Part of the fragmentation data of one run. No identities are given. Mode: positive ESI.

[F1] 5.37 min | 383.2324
m/z | 213.0558 | 383.2303 | 181.0273 | 172.0391 | 214.0584 | 112.0118 | 227.1844
Relative intensity | 100 | 42 | 13 | 8 | 7 | 4 | 3

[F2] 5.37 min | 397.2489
m/z | 199.0389 | 397.2487 | 274.1657 | 167.0105 | 275.1727 | 395.2609 | 365.2189 | 246.1678 | 180.0449 | 166.0286 | 337.1938 | 337.2216 | 313.1547 | 292.1810 | 200.0407 | 280.2098 | 162.0311 | 148.0544 | 378.2577
Relative intensity | 100 | 74 | 22 | 19 | 9 | 7 | 7 | 6 | 6 | 5 | 5 | 4 | 4 | 4 | 4 | 3 | 3 | 3 | 3

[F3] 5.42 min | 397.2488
m/z | 397.2484 | 199.0387 | 123.0157 | 167.0103 | 303.2207 | 200.0426 | 185.0212
Relative intensity | 100 | 26 | 12 | 10 | 2 | 2 | 1

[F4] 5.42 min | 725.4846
m/z | 397.2488 | 398.2529 | 351.2056 | 199.0395 | 351.2407 | 399.2564 | 123.0160 | 352.2104 | 411.2285
Relative intensity | 100 | 27 | 17 | 8 | 6 | 5 | 5 | 3 | 3

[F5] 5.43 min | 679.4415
m/z | 383.2318 | 319.2139 | 371.2034 | 397.2479 | 145.0270 | 384.2362 | 353.1896 | 632.4196 | 355.2134 | 381.2178 | 227.1152 | 351.2067 | 335.1776 | 633.4231 | 146.0231 | 679.4428 | 308.2109 | 320.2177 | 337.1928 | 677.3644 | 249.1105 | 398.2467
Relative intensity | 100 | 95 | 44 | 41 | 40 | 36 | 35 | 30 | 30 | 30 | 27 | 24 | 22 | 20 | 18 | 17 | 14 | 13 | 13 | 12 | 12 | 11

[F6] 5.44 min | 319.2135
m/z | 319.2130 | 112.9974 | 95.0562 | 109.0017 | 93.0416 | 105.0416 | 81.0396 | 98.9809 | 151.0187 | 109.0737 | 147.0605 | 169.0748 | 123.0535 | 133.0778 | 107.0217 | 161.0729
Relative intensity | 100 | 16 | 8 | 3 | 3 | 3 | 3 | 2 | 2 | 2 | 2 | 2 | 2 | 2 | 2 | 1

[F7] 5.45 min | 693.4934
m/z | 397.2485 | 398.2519 | 319.2136 | 199.0389 | 320.2180 | 399.2547
Relative intensity | 100 | 24 | 20 | 18 | 5 | 4

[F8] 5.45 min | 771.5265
m/z | 397.2487 | 398.2523 | 199.0391 | 399.2537
Relative intensity | 100 | 25 | 18 | 3

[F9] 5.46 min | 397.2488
m/z | 199.0390 | 397.2484 | 200.0421 | 167.0103
Relative intensity | 100 | 73 | 8 | 8

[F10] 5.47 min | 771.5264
m/z | 397.2488 | 398.2523 | 199.0390 | 399.2546
Relative intensity | 100 | 24 | 19 | 4

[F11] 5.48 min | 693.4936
m/z | 397.2489 | 398.2516 | 199.0392 | 319.2134 | 399.2547 | 317.2006 | 320.2190 | 200.0439
Relative intensity | 100 | 29 | 28 | 16 | 4 | 4 | 3 | 3

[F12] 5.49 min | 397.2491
m/z | 199.0392 | 397.2485 | 167.0098 | 200.0434
Relative intensity | 100 | 62 | 9 | 7

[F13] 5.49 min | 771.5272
m/z | 397.2492 | 398.2525 | 199.0394 | 399.2545
Relative intensity | 100 | 23 | 22 | 3

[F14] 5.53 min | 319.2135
m/z | 319.2143 | 317.1937 | 107.0584 | 95.0581 | 246.1832 | 109.0740 | 121.0734 | 300.9944 | 109.0043
Relative intensity | 100 | 10 | 10 | 8 | 7 | 5 | 5 | 5 | 5

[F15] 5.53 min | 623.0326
m/z | 623.0312 | 540.0037 | 477.9840 | 558.0156 | 475.9883 | 455.9824 | 393.9622 | 415.9663 | 413.9708 | 541.0062 | 331.9425 | 457.9786 | 351.9530 | 289.9308 | 478.9882 | 319.2126 | 353.9456 | 269.9233
Relative intensity | 100 | 82 | 33 | 29 | 17 | 17 | 16 | 12 | 11 | 9 | 8 | 7 | 6 | 6 | 5 | 5 | 4 | 4

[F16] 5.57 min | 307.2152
m/z | 109.0376 | 251.1492 | 307.2157 | 289.2033 | 110.0416 | 95.0566 | 95.0202 | 165.1057 | 123.0544 | 121.0384 | 105.0421 | 173.1111 | 135.0564 | 131.0609 | 93.0409 | 81.0392 | 191.1233 | 119.0594 | 252.1529 | 145.0782 | 147.0938 | 163.0903
Relative intensity | 100 | 31 | 22 | 11 | 8 | 7 | 7 | 6 | 6 | 6 | 6 | 6 | 6 | 6 | 5 | 5 | 5 | 5 | 5 | 5 | 5 | 5

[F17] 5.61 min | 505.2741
m/z | 505.2739 | 176.0499 | 503.2963 | 364.2731 | 130.0419 | 362.2635 | 467.3077 | 465.2861 | 429.3038 | 222.0607 | 307.0574 | 135.0564 | 466.2934 | 447.3086 | 95.0581 | 146.0323 | 460.3125 | 458.2790 | 189.1128 | 168.0454 | 223.0735 | 348.2361
Relative intensity | 100 | 12 | 9 | 6 | 5 | 4 | 3 | 3 | 3 | 2 | 2 | 2 | 2 | 2 | 2 | 2 | 2 | 2 | 2 | 2 | 2 | 2

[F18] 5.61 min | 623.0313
m/z | 623.0319 | 540.0024 | 558.0152 | 477.9850 | 475.9908 | 393.9627 | 455.9840 | 415.9677 | 413.9706 | 331.9420 | 541.0056 | 457.9797 | 291.9245 | 351.9515 | 289.9303 | 333.9437
Relative intensity | 100 | 75 | 26 | 25 | 15 | 15 | 13 | 9 | 8 | 7 | 7 | 6 | 5 | 5 | 5 | 4

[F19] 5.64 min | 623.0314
m/z | 623.0314 | 540.0031 | 477.9842 | 558.0142 | 475.9908 | 393.9629 | 455.9822 | 541.0056 | 331.9442 | 413.9711 | 415.9641 | 351.9514 | 353.9488 | 457.9753 | 269.9232 | 289.9299
Relative intensity | 100 | 88 | 30 | 26 | 16 | 15 | 15 | 9 | 9 | 9 | 9 | 8 | 4 | 4 | 4 | 4

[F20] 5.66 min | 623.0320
m/z | 623.0319 | 540.0033 | 477.9845 | 558.0153 | 475.9898 | 455.9817 | 393.9615 | 413.9680 | 415.9662 | 331.9438 | 541.0074 | 289.9304 | 351.9513 | 269.9220 | 291.9248 | 353.9482 | 333.9390 | 457.9763 | 559.0173 | 287.9368
Relative intensity | 100 | 77 | 30 | 22 | 17 | 16 | 12 | 11 | 8 | 7 | 7 | 6 | 5 | 5 | 4 | 4 | 4 | 4 | 3 | 3

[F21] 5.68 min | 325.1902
m/z | 112.9966 | 247.1541 | 98.9787 | 107.0218 | 109.0003 | 135.0201 | 131.0607 | 110.9807 | 248.1575 | 95.0558 | 114.0004 | 265.1658 | 121.0751 | 93.0406 | 81.0384 | 163.1249 | 79.0228 | 107.0581
Relative intensity | 100 | 33 | 12 | 9 | 8 | 8 | 6 | 6 | 6 | 5 | 4 | 4 | 4 | 4 | 4 | 4 | 4 | 3

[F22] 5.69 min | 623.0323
m/z | 623.0310 | 540.0042 | 477.9844 | 558.0132 | 475.9892 | 393.9620 | 455.9828 | 541.0089 | 331.9423 | 415.9683 | 413.9671 | 351.9504 | 289.9293 | 457.9772 | 310.2294 | 291.9255
Relative intensity | 100 | 83 | 35 | 26 | 17 | 14 | 12 | 10 | 10 | 9 | 9 | 8 | 7 | 6 | 4 | 4

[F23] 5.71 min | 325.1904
m/z | 112.9966 | 247.1549 | 98.9796 | 107.0217 | 110.9806 | 109.0014 | 135.0196 | 95.0565 | 131.0607 | 149.0365 | 114.0005 | 265.1667 | 79.0236 | 145.0770 | 107.0580
Relative intensity | 100 | 18 | 11 | 8 | 7 | 6 | 5 | 5 | 4 | 4 | 4 | 4 | 4 | 3 | 3

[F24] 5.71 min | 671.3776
m/z | 347.1745 | 349.1895 | 146.0204 | 377.2558 | 348.1744 | 319.2161 | 350.1935 | 337.1923 | 351.2071 | 354.2198 | 378.2636 | 668.4203 | 317.1930 | 100.0115 | 651.4362 | 650.4288 | 669.4050 | 247.1546 | 174.0518 | 329.2813 | 345.1092 | 301.2519
Relative intensity | 100 | 60 | 36 | 25 | 24 | 15 | 12 | 10 | 10 | 9 | 8 | 8 | 8 | 7 | 7 | 7 | 6 | 5 | 5 | 5 | 5 | 5

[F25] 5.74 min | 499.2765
m/z | 393.2824 | 361.2547 | 394.2861 | 437.2741 | 455.2849 | 419.2627 | 362.2586 | 423.2573 | 220.0815 | 221.0901 | 387.2336 | 438.2769 | 405.2451 | 456.2888 | 359.2392 | 146.0358 | 420.2651 | 424.2604 | 251.1032 | 195.0768 | 322.2423 | 336.2211
Relative intensity | 100 | 75 | 29 | 27 | 25 | 23 | 23 | 20 | 15 | 14 | 9 | 9 | 8 | 8 | 6 | 6 | 6 | 6 | 5 | 5 | 5 | 5

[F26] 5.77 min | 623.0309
m/z | 623.0314 | 540.0037 | 477.9854 | 558.0142 | 475.9903 | 455.9797 | 393.9633 | 541.0085 | 415.9673 | 413.9724 | 351.9498 | 331.9432 | 620.4421 | 289.9333 | 331.2152
Relative intensity | 100 | 74 | 26 | 20 | 15 | 13 | 13 | 11 | 10 | 9 | 7 | 6 | 5 | 5 | 4

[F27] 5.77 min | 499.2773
m/z | 393.2824 | 361.2549 | 497.2730 | 362.2594 | 394.2868 | 437.2729 | 455.2802 | 423.2579 | 220.0834 | 419.2661 | 438.2753 | 405.2480 | 441.2107 | 221.0922 | 420.2693 | 456.2876 | 359.2391 | 387.2361 | 499.2812 | 388.2333 | 234.0947 | 298.1134
Relative intensity | 100 | 94 | 71 | 43 | 38 | 34 | 29 | 26 | 26 | 20 | 18 | 18 | 15 | 14 | 13 | 13 | 12 | 12 | 11 | 10 | 9 | 9

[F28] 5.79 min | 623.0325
m/z | 623.0317 | 540.0041 | 477.9856 | 558.0150 | 475.9897 | 393.9629 | 455.9826 | 541.0076 | 413.9704 | 331.9419 | 415.9655 | 457.9781 | 351.9514 | 353.9446 | 289.9305
Relative intensity | 100 | 80 | 32 | 24 | 18 | 14 | 13 | 10 | 10 | 9 | 7 | 5 | 5 | 5 | 5

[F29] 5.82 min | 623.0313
m/z | 623.0322 | 540.0034 | 477.9843 | 558.0156 | 475.9897 | 393.9641 | 455.9831 | 415.9646 | 413.9703 | 331.9444 | 541.0070 | 457.9754 | 351.9485 | 289.9311 | 478.9830 | 287.9346 | 291.9261
Relative intensity | 100 | 88 | 32 | 23 | 20 | 17 | 14 | 13 | 12 | 11 | 10 | 7 | 6 | 5 | 4 | 4 | 4

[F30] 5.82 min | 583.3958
m/z | 303.1830 | 282.1933 | 304.1872 | 581.3550 | 321.1995 | 95.0589 | 305.2344 | 398.2526 | 152.0478 | 153.0331 | 581.3260 | 282.2280 | 208.0422 | 250.0528 | 580.3473 | 499.2622 | 272.2159 | 227.1139 | 226.2013 | 502.3193 | 558.0194 | 349.1898
Relative intensity | 100 | 17 | 16 | 11 | 10 | 10 | 10 | 8 | 8 | 8 | 8 | 8 | 7 | 7 | 7 | 7 | 7 | 6 | 6 | 6 | 6 | 6

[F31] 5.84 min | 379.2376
m/z | 379.2372 | 157.0773 | 347.2139 | 159.0952 | 319.1812 | 377.3205 | 348.2101 | 191.0403 | 346.1976 | 177.0723 | 196.0399 | 343.2299 | 319.2104 | 170.9744 | 143.0605 | 292.2151 | 93.0423
Relative intensity | 100 | 15 | 12 | 7 | 5 | 5 | 5 | 4 | 4 | 4 | 4 | 4 | 3 | 3 | 3 | 3 | 3

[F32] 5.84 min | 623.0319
m/z | 623.0318 | 540.0044 | 477.9855 | 558.0168 | 475.9885 | 393.9618 | 455.9808 | 413.9706 | 541.0088 | 331.9444 | 415.9677 | 457.9771 | 351.9508 | 478.9832 | 310.2275 | 353.9455
Relative intensity | 100 | 81 | 29 | 21 | 16 | 16 | 15 | 10 | 9 | 8 | 8 | 6 | 5 | 5 | 4 | 4

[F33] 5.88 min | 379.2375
m/z | 157.0791 | 377.3117 | 159.0946 | 158.0826 | 149.1101 | 171.0948 | 142.0540 | 197.1137 | 251.1650 | 160.0975 | 253.1805 | 107.0581 | 93.0405 | 211.1296 | 252.1711 | 121.0762 | 109.0737 | 95.0570 | 237.1461 | 183.0958
Relative intensity | 100 | 51 | 48 | 11 | 9 | 8 | 8 | 7 | 7 | 7 | 6 | 5 | 4 | 4 | 4 | 4 | 4 | 4 | 3 | 3

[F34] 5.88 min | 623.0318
m/z | 623.0324 | 540.0035 | 477.9854 | 558.0141 | 475.9911 | 393.9648 | 455.9829 | 415.9648 | 413.9695 | 541.0046 | 331.9448 | 310.2236 | 457.9775 | 289.9306 | 395.9625
Relative intensity | 100 | 72 | 27 | 27 | 17 | 13 | 12 | 12 | 10 | 9 | 9 | 5 | 5 | 4 | 4

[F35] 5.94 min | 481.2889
m/z | 481.2874 | 355.2151 | 176.0491 | 356.2167 | 130.0397 | 222.0599 | 322.2655 | 308.2460 | 422.2832 | 336.2440 | 357.2206 | 131.0421 | 479.3071 | 362.2617 | 177.0534
Relative intensity | 100 | 44 | 17 | 14 | 8 | 4 | 3 | 3 | 3 | 3 | 2 | 2 | 2 | 2 | 1

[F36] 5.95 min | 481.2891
m/z | 481.2877 | 355.2161 | 176.0500 | 130.0410 | 356.2187 | 422.2859 | 336.2435 | 308.2454 | 222.0588 | 322.2676 | 479.3050 | 264.2566 | 362.2568 | 390.2544 | 177.0526 | 192.0482 | 423.2898 | 290.2372 | 479.2681 | 131.0437 | 360.2784 | 323.2653
Relative intensity | 100 | 48 | 44 | 23 | 15 | 12 | 11 | 10 | 7 | 7 | 6 | 6 | 5 | 4 | 4 | 4 | 4 | 3 | 3 | 3 | 3 | 3

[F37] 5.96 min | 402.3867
m/z | 366.3625 | 384.3756 | 402.3852 | 354.3635 | 146.0222 | 385.3823 | 367.3667 | 336.3513 | 348.3517 | 338.3675 | 95.0569 | 349.3416 | 337.3569 | 355.3735 | 170.0586 | 118.0233 | 69.0366 | 83.0549 | 109.0750 | 110.0692 | 100.0121 | 138.0308
Relative intensity | 100 | 64 | 39 | 38 | 32 | 24 | 23 | 22 | 21 | 13 | 10 | 10 | 9 | 8 | 7 | 7 | 6 | 5 | 5 | 5 | 4 | 4

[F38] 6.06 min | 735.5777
m/z | 599.5033 | 379.2736 | 733.4872 | 383.0898 | 733.3817 | 380.2758 | 600.5062 | 365.0797 | 95.0582 | 333.0519 | 351.0641 | 81.0389 | 293.0851 | 306.2671 | 263.2216 | 273.0219 | 337.2623 | 732.4802 | 305.0551 | 337.0741 | 291.0370 | 287.0403
Relative intensity | 100 | 26 | 12 | 11 | 10 | 10 | 9 | 8 | 6 | 6 | 6 | 6 | 5 | 5 | 4 | 4 | 4 | 4 | 4 | 3 | 3 | 3

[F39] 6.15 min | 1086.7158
m/z | 664.6248 | 665.6272 | 666.6331 | 300.2769 | 282.2681
Relative intensity | 100 | 45 | 12 | 6 | 5

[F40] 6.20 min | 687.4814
m/z | 687.4828 | 335.2102 | 685.4671 | 391.2384 | 375.2452 | 336.2133 | 319.2154 | 547.3568 | 684.4411 | 146.0220 | 392.2424 | 650.4241 | 390.2187 | 100.0116 | 317.1980 | 587.4111 | 498.2646 | 379.1970 | 333.1883 | 393.2499 | 373.1989 | 548.3590
Relative intensity | 100 | 15 | 11 | 8 | 3 | 3 | 3 | 3 | 3 | 2 | 2 | 2 | 1 | 1 | 1 | 1 | 1 | 1 | 1 | 1 | 1 | 1

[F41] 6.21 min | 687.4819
m/z | 687.4817 | 685.4642 | 335.2104 | 391.2378 | 547.3593 | 336.2152 | 392.2421 | 498.2687 | 685.3766 | 684.4458 | 684.4204 | 389.2251 | 587.3839 | 146.0223 | 319.2139 | 548.3580 | 650.4234 | 121.0760 | 209.1717 | 337.2202 | 376.2422 | 375.2485
Relative intensity | 100 | 20 | 15 | 7 | 3 | 3 | 2 | 2 | 2 | 2 | 1 | 1 | 1 | 1 | 1 | 1 | 1 | 1 | 1 | 1 | 1 | 1

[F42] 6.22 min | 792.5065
m/z | 337.2638 | 358.2514 | 188.0722 | 338.2697 | 359.2528 | 792.5034 | 142.0620 | 340.2392 | 189.0753 | 376.2619 | 100.0109 | 339.2685 | 118.0243 | 516.2719 | 604.3213 | 456.2274 | 272.0411 | 479.2938 | 184.0528
Relative intensity | 100 | 58 | 52 | 24 | 14 | 10 | 8 | 8 | 7 | 5 | 5 | 4 | 4 | 4 | 4 | 3 | 3 | 3 | 3

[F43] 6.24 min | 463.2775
m/z | 463.2767 | 355.2156 | 356.2168 | 176.0500 | 130.0390 | 131.0233 | 158.0242 | 373.2283 | 444.3059 | 132.0038 | 222.0592 | 461.3302
Relative intensity | 100 | 33 | 8 | 5 | 3 | 2 | 2 | 2 | 2 | 1 | 1 | 1

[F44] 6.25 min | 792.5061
m/z | 337.2641 | 188.0724 | 358.2495 | 359.2522 | 338.2703 | 792.5079 | 463.2761 | 376.2614 | 340.2383 | 156.0418 | 184.0563 | 189.0746 | 100.0092 | 118.0243 | 789.5112 | 464.2863 | 142.0627 | 360.2516 | 377.2678 | 478.2951 | 516.2676 | 339.2682
Relative intensity | 100 | 87 | 84 | 29 | 17 | 16 | 15 | 11 | 11 | 10 | 8 | 7 | 7 | 6 | 6 | 6 | 5 | 5 | 4 | 4 | 4 | 4

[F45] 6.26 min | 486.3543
m/z | 315.2208 | 149.1105 | 316.2258 | 191.0878 | 219.1936 | 109.0375 | 245.1395 | 227.1261 | 163.1273 | 125.1063 | 173.0770 | 121.0743 | 107.0575 | 231.1221 | 95.0573 | 150.1120 | 199.1294 | 135.0932 | 133.0764 | 147.0941 | 192.0908 | 189.0732
Relative intensity | 100 | 39 | 32 | 25 | 17 | 13 | 12 | 9 | 8 | 7 | 7 | 7 | 7 | 7 | 6 | 6 | 6 | 5 | 4 | 4 | 4 | 4

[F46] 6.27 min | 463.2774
m/z | 463.2771 | 355.2161 | 356.2186 | 176.0493 | 130.0394 | 158.0214 | 186.0198 | 131.0215 | 132.0049 | 222.0577
Relative intensity | 100 | 44 | 12 | 11 | 5 | 3 | 3 | 3 | 2 | 2

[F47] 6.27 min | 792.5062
m/z | 358.2495 | 188.0718 | 337.2643 | 359.2538 | 338.2669 | 792.5065 | 340.2376 | 142.0629 | 376.2599 | 100.0116 | 622.3356 | 156.0426 | 312.2420 | 339.2776 | 360.2553 | 170.0592 | 118.0238 | 189.0734 | 254.0269 | 478.2922 | 516.2675 | 142.0247
Relative intensity | 100 | 99 | 80 | 23 | 19 | 16 | 11 | 10 | 9 | 6 | 6 | 5 | 5 | 4 | 4 | 4 | 4 | 4 | 4 | 4 | 4 | 4

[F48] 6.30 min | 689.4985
m/z | 689.4974 | 353.2207 | 686.4698 | 409.2495 | 687.4788 | 354.2235 | 337.2639 | 410.2513 | 355.2246 | 338.2661
Relative intensity | 100 | 22 | 9 | 8 | 6 | 4 | 4 | 2 | 1 | 1

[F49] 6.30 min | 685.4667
m/z | 685.4666 | 353.2211 | 409.2484 | 333.1940 | 337.2644 | 389.2220 | 354.2222 | 683.4503 | 391.2391 | 317.1989 | 335.2115 | 373.2244 | 375.2432 | 351.2067 | 338.2664 | 334.1969 | 531.3975 | 269.1584 | 277.2036 | 229.1279 | 319.2146 | 410.2557
Relative intensity | 100 | 45 | 18 | 11 | 11 | 7 | 7 | 4 | 4 | 4 | 4 | 3 | 3 | 3 | 3 | 3 | 2 | 2 | 2 | 2 | 2 | 2

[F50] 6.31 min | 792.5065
m/z | 358.2511 | 188.0719 | 337.2637 | 338.2644 | 792.5072 | 358.2129 | 142.0648 | 156.0416 | 790.4639 | 184.0518 | 123.0304 | 359.2515 | 790.5544 | 789.4442 | 339.2708 | 478.2965 | 437.1871 | 124.0137 | 272.0392 | 340.2332 | 118.0265 | 189.0757
Relative intensity | 100 | 77 | 74 | 28 | 22 | 18 | 17 | 16 | 13 | 13 | 13 | 12 | 11 | 11 | 10 | 10 | 10 | 9 | 9 | 9 | 9 | 8

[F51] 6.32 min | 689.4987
m/z | 689.4971 | 353.2213 | 686.4666 | 409.2492 | 687.4738 | 337.2632 | 354.2247 | 335.2092 | 410.2490 | 338.2680 | 146.0223 | 647.3751 | 95.0574 | 685.4676 | 336.2165 | 333.1883 | 318.2016 | 195.0784 | 131.0611 | 326.2254 | 601.3691 | 93.0414
Relative intensity | 100 | 23 | 13 | 9 | 9 | 4 | 3 | 2 | 2 | 1 | 1 | 1 | 1 | 1 | 1 | 1 | 1 | 1 | 1 | 1 | 1 | 1

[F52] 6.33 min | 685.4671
m/z | 685.4673 | 353.2201 | 337.2636 | 409.2496 | 683.4459 | 146.0200 | 333.1931 | 317.2000 | 682.4570 | 269.1593 | 373.2274 | 335.2082 | 229.1303 | 391.2386 | 491.3711 | 109.0737 | 282.1950 | 513.2674 | 531.4006 | 410.2489 | 369.2195 | 338.2641
Relative intensity | 100 | 45 | 26 | 21 | 20 | 12 | 9 | 9 | 7 | 7 | 6 | 6 | 6 | 6 | 6 | 5 | 4 | 4 | 4 | 4 | 4 | 4

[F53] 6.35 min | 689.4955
m/z | 689.4965 | 353.2207 | 687.4775 | 686.4685 | 409.2510 | 127.0146 | 354.2234 | 619.3824 | 686.3591 | 337.2636 | 601.3699 | 687.3655 | 410.2542 | 374.2765 | 335.2060 | 296.2103 | 146.0199 | 476.2506 | 317.1979 | 121.0795 | 336.0583 | 524.2874
Relative intensity | 100 | 17 | 14 | 10 | 8 | 5 | 4 | 4 | 4 | 3 | 3 | 3 | 3 | 2 | 2 | 1 | 1 | 1 | 1 | 1 | 1 | 1

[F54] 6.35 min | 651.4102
m/z | 481.2375 | 651.4094 | 649.3950 | 482.2433 | 479.2234 | 449.2061 | 311.0647 | 338.2591 | 337.2587 | 648.4485 | 484.2837 | 277.2023 | 508.4597 | 480.2303 | 352.2411 | 352.2741 | 447.1920 | 323.1733 | 649.4894 | 199.0435 | 633.4127 | 337.1917
Relative intensity | 100 | 99 | 60 | 26 | 18 | 11 | 10 | 9 | 9 | 9 | 9 | 6 | 6 | 5 | 5 | 5 | 5 | 5 | 5 | 4 | 4 | 4

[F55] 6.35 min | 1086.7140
m/z | 664.6261 | 665.6264 | 666.6328 | 300.2783
Relative intensity | 100 | 42 | 15 | 3

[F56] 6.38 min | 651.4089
m/z | 649.3963 | 651.4079 | 481.2334 | 352.2763 | 482.2366 | 437.2394 | 648.4095 | 146.0238 | 648.4486 | 435.2299 | 648.3766 | 369.2158 | 622.4412 | 484.2895 | 438.2413 | 95.0578 | 294.1934 | 633.3907 | 620.4068 | 479.2169 | 297.0491 | 448.2284
Relative intensity | 100 | 88 | 52 | 19 | 15 | 14 | 14 | 12 | 11 | 11 | 10 | 10 | 9 | 8 | 8 | 8 | 8 | 8 | 8 | 8 | 7 | 7

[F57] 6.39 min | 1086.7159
m/z | 664.6240 | 665.6273 | 666.6312 | 300.2792
Relative intensity | 100 | 45 | 14 | 4

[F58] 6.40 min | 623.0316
m/z | 623.0315 | 540.0032 | 477.9852 | 558.0171 | 475.9889 | 455.9840 | 393.9630 | 415.9663 | 331.9437 | 413.9702 | 454.2762 | 351.9513 | 541.0054 | 606.4358 | 289.9298 | 621.3630 | 457.9776 | 395.9600 | 423.1926 | 290.9163
Relative intensity | 100 | 80 | 28 | 22 | 18 | 17 | 16 | 11 | 10 | 10 | 9 | 8 | 7 | 6 | 5 | 5 | 4 | 4 | 4 | 4

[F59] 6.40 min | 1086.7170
m/z | 664.6245 | 665.6301 | 666.6295 | 646.6197 | 300.2808
Relative intensity | 100 | 43 | 10 | 4 | 3

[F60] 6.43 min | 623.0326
m/z | 623.0321 | 540.0036 | 477.9856 | 558.0134 | 475.9906 | 455.9825 | 393.9638 | 413.9701 | 331.9434 | 415.9680 | 541.0078 | 351.9508 | 289.9308 | 457.9832 | 329.9476 | 125.9651
Relative intensity | 100 | 80 | 27 | 24 | 20 | 15 | 15 | 11 | 9 | 8 | 7 | 6 | 6 | 4 | 4 | 3

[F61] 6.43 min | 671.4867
m/z | 671.4869 | 375.2424 | 319.2130 | 668.4123 | 376.2480 | 575.5047 | 669.4644 | 320.2184 | 301.1998 | 650.4327 | 669.4098 | 335.2446 | 109.0732 | 651.4283 | 369.2128 | 370.2191 | 296.2079 | 337.1930 | 261.2080 | 573.4944 | 368.2238 | 334.2290
Relative intensity | 100 | 11 | 9 | 6 | 4 | 4 | 4 | 3 | 3 | 2 | 2 | 2 | 2 | 2 | 1 | 1 | 1 | 1 | 1 | 1 | 1 | 1

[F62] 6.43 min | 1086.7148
m/z | 664.6245 | 665.6284 | 666.6277 | 300.2790 | 282.2693
Relative intensity | 100 | 53 | 12 | 6 | 3

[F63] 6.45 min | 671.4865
m/z | 671.4870 | 319.2135 | 375.2436 | 376.2485 | 335.2475 | 301.2034 | 320.2133 | 369.2167 | 575.5031 | 146.0218 | 668.4042 | 669.4366 | 173.1089 | 326.2361 | 668.4677 | 654.4875 | 265.1629 | 336.2520 | 352.2751 | 135.0890
Relative intensity | 100 | 11 | 10 | 3 | 3 | 2 | 2 | 1 | 1 | 1 | 1 | 1 | 1 | 1 | 1 | 1 | 1 | 1 | 1 | 1

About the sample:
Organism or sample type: Ramaria cystidiophora var. citronella
Instrument: impact HD
Setting: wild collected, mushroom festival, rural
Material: mushroom fruiting body tissue
Extract: methanol
Study: Mount Pisgah Mushrooms 2019 Samples
Tags: Mushrooms, Mount Pisgah
